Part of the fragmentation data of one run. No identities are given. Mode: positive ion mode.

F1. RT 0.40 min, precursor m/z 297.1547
• 83.0224 → 3;
• 179.8059 → 3;
• 194.1164 → 18;
• 237.1212 → 49;
• 297.1543 → 100

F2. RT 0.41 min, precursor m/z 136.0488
• 91.0547 → 22;
• 136.0488 → 100

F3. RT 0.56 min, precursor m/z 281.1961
• 82.9451 → 11;
• 83.0217 → 10;
• 197.1151 → 10;
• 221.1633 → 15;
• 281.1960 → 100

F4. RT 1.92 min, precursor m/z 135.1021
• 87.9985 → 5;
• 95.0496 → 65;
• 105.0450 → 8;
• 107.0496 → 100

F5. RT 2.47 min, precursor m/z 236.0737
• 95.0494 → 5;
• 104.0712 → 46;
• 141.0006 → 25;
• 219.0481 → 100;
• 236.0721 → 12

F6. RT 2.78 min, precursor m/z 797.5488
• 321.2106 → 22;
• 339.2218 → 100;
• 357.2333 → 12;
• 395.2478 → 31;
• 441.2527 → 34;
• 659.4947 → 6

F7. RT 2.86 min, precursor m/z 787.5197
• 321.2113 → 32;
• 339.2220 → 100;
• 357.2322 → 13;
• 395.2483 → 35;
• 413.2600 → 3;
• 431.2252 → 15;
• 659.4943 → 11;
• 677.5084 → 4

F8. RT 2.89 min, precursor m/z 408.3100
• 81.0188 → 100;
• 94.0266 → 39;
• 95.0344 → 4;
• 108.0423 → 11;
• 122.0581 → 7;
• 136.0739 → 10;
• 137.0817 → 4;
• 150.0898 → 14;
• 164.1052 → 14;
• 165.1133 → 2;
• 178.1209 → 16;
• 192.1368 → 9;
• 206.1521 → 13;
• 220.1684 → 4;
• 221.1758 → 29;
• 236.1626 → 8;
• 248.1638 → 8;
• 250.1787 → 93;
• 266.1737 → 23;
• 362.3027 → 4;
• 406.2934 → 6

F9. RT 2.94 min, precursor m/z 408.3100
• 81.0188 → 100;
• 94.0268 → 37;
• 107.8947 → 3;
• 108.0419 → 11;
• 113.0084 → 3;
• 122.0579 → 4;
• 136.0737 → 4;
• 150.0894 → 16;
• 164.1048 → 16;
• 178.1207 → 14;
• 192.1363 → 12;
• 197.9056 → 14;
• 206.1184 → 3;
• 206.1517 → 13;
• 221.1757 → 43;
• 221.8826 → 3;
• 236.1626 → 4;
• 248.1618 → 5;
• 250.1790 → 99;
• 266.1736 → 29;
• 304.1934 → 3;
• 362.3033 → 4;
• 406.2977 → 10

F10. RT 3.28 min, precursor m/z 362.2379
• 321.2112 → 29;
• 339.2218 → 100;
• 357.2323 → 11

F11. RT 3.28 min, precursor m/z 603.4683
• 321.2112 → 30;
• 339.2218 → 100;
• 357.2325 → 13

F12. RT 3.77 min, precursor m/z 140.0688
• 74.0967 → 51;
• 108.9893 → 3;
• 114.0897 → 10;
• 140.0687 → 100

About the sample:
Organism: Homo sapiens
MS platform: Thermo Q Exactive Plus Orbitrap
Preparation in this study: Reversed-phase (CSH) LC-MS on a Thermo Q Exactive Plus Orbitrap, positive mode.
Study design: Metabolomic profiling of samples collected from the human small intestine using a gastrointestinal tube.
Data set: ST001794 GI tube dataset CSHpos
